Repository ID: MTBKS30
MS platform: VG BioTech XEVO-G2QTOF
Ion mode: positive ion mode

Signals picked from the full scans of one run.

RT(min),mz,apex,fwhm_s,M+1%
11.55,338.333,2.1e2,10,-
11.55,365.177,1.5e2,10,-
11.55,900.588,1.4e2,10,-
11.55,943.605,1.4e2,12,-
11.55,142.123,1.3e2,6,-
11.57,612.510,6.1e2,8,-
11.57,679.449,3.6e2,13,-
11.57,701.557,2.8e2,9,-
11.57,788.617,2.1e2,11,-
11.57,723.149,1.9e2,5,-
11.57,279.228,1.3e2,6,-
11.59,656.535,6.6e2,6,-
11.59,744.585,3.6e2,11,-
11.59,152.105,2.6e2,12,-
11.59,811.523,2.1e2,11,-
11.59,876.666,1.8e2,8,-
11.60,941.627,4.0e2,7,51
11.60,524.460,2.5e2,9,-
11.60,524.441,2.3e2,7,-
11.60,569.478,2.2e2,7,-
11.60,503.356,1.8e2,8,-
11.62,457.330,8.3e2,9,23
11.62,363.154,2.6e2,9,-
11.62,480.424,2.2e2,6,-
11.62,502.359,1.9e2,10,-
11.64,766.508,8.7e2,9,25
11.64,413.304,5.2e2,8,-
11.64,568.487,3.8e2,12,-
11.64,591.420,2.9e2,5,-
11.65,855.547,2.0e2,8,-
11.65,189.963,1.5e2,25,-
11.65,338.349,1.5e2,10,-
11.65,723.458,1.3e2,9,-
11.68,363.150,2.5e2,12,-
11.68,347.182,2.3e2,13,-
11.68,552.492,1.7e2,8,-
11.68,189.957,1.5e2,5,-
11.70,122.923,2.2e2,9,-
11.70,128.110,1.9e2,6,-
11.70,331.153,1.7e2,6,-
11.70,899.570,1.5e2,6,-
11.70,589.402,7.1e2,6,-
11.70,153.140,6.1e2,9,-
11.70,419.315,5.2e2,8,-
11.70,507.217,3.1e2,3,-
11.70,353.208,2.6e2,8,-
11.70,381.168,2.3e2,9,-
11.70,941.609,1.9e2,4,-
11.70,149.020,1.6e2,6,-
11.71,457.273,7.8e2,5,31
11.71,289.141,6.6e2,26,-
11.71,607.304,1.6e2,8,-
11.71,242.277,1.4e2,7,-
11.72,809.521,4.7e2,3,-
11.72,146.974,3.2e2,4,-
11.72,509.212,1.8e2,4,-
11.72,235.184,1.6e2,6,-
11.72,413.187,1.4e2,5,-
11.73,765.505,4.5e2,3,-
11.73,383.192,1.4e2,7,-
11.74,385.202,2.2e2,4,-
11.74,523.210,1.5e2,11,-
11.75,545.382,5.8e2,5,-
11.75,633.442,3.3e2,3,-
11.75,353.204,2.8e2,3,-
11.75,187.130,2.2e2,8,-
11.75,326.380,2.0e2,6,-
11.75,236.968,1.4e2,3,-
11.76,363.163,2.8e2,7,-
11.76,236.148,2.5e2,6,-
11.76,567.161,1.5e2,7,-
11.76,231.093,1.4e2,7,-
11.77,507.212,4.1e2,4,-
11.77,589.392,1.7e2,4,-
11.77,102.090,1.5e2,13,-
11.77,897.607,1.4e2,6,-
11.77,367.182,4.1e2,7,-
11.77,429.240,3.8e2,10,-
11.77,365.159,2.6e2,8,-
11.77,545.391,2.0e2,4,-
11.77,399.181,1.8e2,5,-
11.77,375.211,1.8e2,5,-
11.77,565.139,1.7e2,7,-
11.77,897.577,1.7e2,4,-
11.77,275.128,1.6e2,12,-
11.78,637.410,6.1e2,7,-
11.78,236.140,2.2e2,6,-
11.81,349.179,7.8e2,8,-
11.81,231.099,3.1e2,5,-
11.81,111.020,2.7e2,5,-
11.81,381.160,2.6e2,5,-
11.81,152.108,2.4e2,12,-
11.81,722.496,1.5e2,3,-
11.81,607.277,1.3e2,4,-
11.82,351.187,4.3e2,9,-
11.82,367.187,4.2e2,6,16
11.82,413.176,2.7e2,2,-
11.82,242.283,2.5e2,19,-
11.82,369.208,1.9e2,9,-
11.82,508.218,1.3e2,10,-
11.82,138.092,1.3e2,14,-
11.83,593.285,2.1e2,5,-
11.83,383.183,1.7e2,3,-
11.84,235.179,2.6e2,12,-
11.84,100.075,1.6e2,19,-
11.85,365.167,4.5e2,6,-
11.85,637.423,2.9e2,3,-
11.85,853.563,2.4e2,3,-
11.85,399.190,2.1e2,4,-
11.85,331.148,1.8e2,5,-
11.85,279.096,1.6e2,3,-
11.85,206.884,1.5e2,7,-
11.86,798.153,2.3e2,2,-
11.86,224.165,2.0e2,2,-
11.86,152.105,1.9e2,12,-
11.86,433.333,1.8e2,3,-
11.86,132.138,1.7e2,4,-
11.86,721.477,1.5e2,4,-
11.86,399.203,1.4e2,4,-
11.87,254.153,4.3e2,3,-
11.87,809.548,2.6e2,4,-
11.87,187.125,2.5e2,3,-
11.87,797.146,2.4e2,1,-
11.87,191.959,2.2e2,13,-
11.87,182.187,2.1e2,3,-
11.87,335.188,1.7e2,4,-
11.87,471.289,1.6e2,4,-
11.87,422.299,1.5e2,9,-
11.87,565.150,1.4e2,2,-
11.87,797.177,1.4e2,5,-
11.87,415.179,1.3e2,7,-
11.88,251.189,2.0e2,9,-
11.88,153.137,6.6e2,15,-
11.88,354.405,4.2e2,10,-
11.88,541.215,2.0e2,5,-
11.88,284.338,2.0e2,3,-
11.88,86.080,1.4e2,4,-
11.89,379.151,1.4e2,7,-
11.89,347.172,1.3e2,6,-
11.91,363.155,3.4e2,7,-
11.91,228.197,3.3e2,5,-
11.91,321.319,3.0e2,6,-
11.91,136.019,1.4e2,5,-
11.91,169.089,1.4e2,4,-
11.91,731.136,1.3e2,10,-
11.93,170.099,2.5e2,6,-
11.93,284.333,2.1e2,6,-
11.93,527.232,1.8e2,9,-
11.93,128.108,1.4e2,7,-
11.93,207.154,1.4e2,7,-
11.96,351.194,4.3e2,17,-
11.96,233.073,2.3e2,8,-
11.96,337.217,1.5e2,7,-
11.96,333.166,1.5e2,7,-
11.97,353.205,3.1e2,10,-
11.97,170.097,3.0e2,4,-
11.97,242.287,2.1e2,3,-
11.97,337.195,1.4e2,7,-
11.98,365.173,3.9e2,15,-
11.98,925.593,2.7e2,5,-
11.98,273.165,1.4e2,6,-
11.99,925.619,6.8e2,4,52
11.99,289.142,6.7e2,9,-
11.99,363.148,3.2e2,8,-
11.99,504.306,2.9e2,6,-
11.99,429.247,2.1e2,9,-
11.99,507.209,1.9e2,8,-
11.99,337.212,1.5e2,13,-
11.99,141.139,1.4e2,10,-
12.00,969.650,2.8e2,6,35
12.00,883.622,2.0e2,3,-
12.00,860.685,1.5e2,3,-
12.00,121.065,6.9e2,18,-
12.00,254.155,3.4e2,3,-
12.00,138.091,3.4e2,5,-
12.00,275.126,2.6e2,5,-
12.00,381.167,2.6e2,6,-
12.00,347.183,1.8e2,6,-
12.00,593.270,1.7e2,6,-
12.00,369.198,1.4e2,4,-
12.00,860.651,1.4e2,7,-
12.01,925.629,7.5e2,5,-
12.01,795.560,2.7e2,4,-
12.01,122.924,2.5e2,9,-
12.01,772.626,2.4e2,4,56
12.01,103.955,2.0e2,4,-
12.01,326.377,2.0e2,10,-
12.01,112.087,2.0e2,3,-
12.01,235.137,2.0e2,18,-
12.01,729.594,1.8e2,6,-
12.01,663.458,1.5e2,8,-
12.01,206.888,1.3e2,5,-
12.02,794.541,4.8e2,5,-
12.02,596.516,2.8e2,9,-
12.02,707.492,2.5e2,5,-
12.02,365.160,2.3e2,15,-
12.02,728.592,2.2e2,8,-
12.02,317.136,1.4e2,6,-
12.03,838.574,6.3e2,8,52
12.03,969.629,2.2e2,2,-
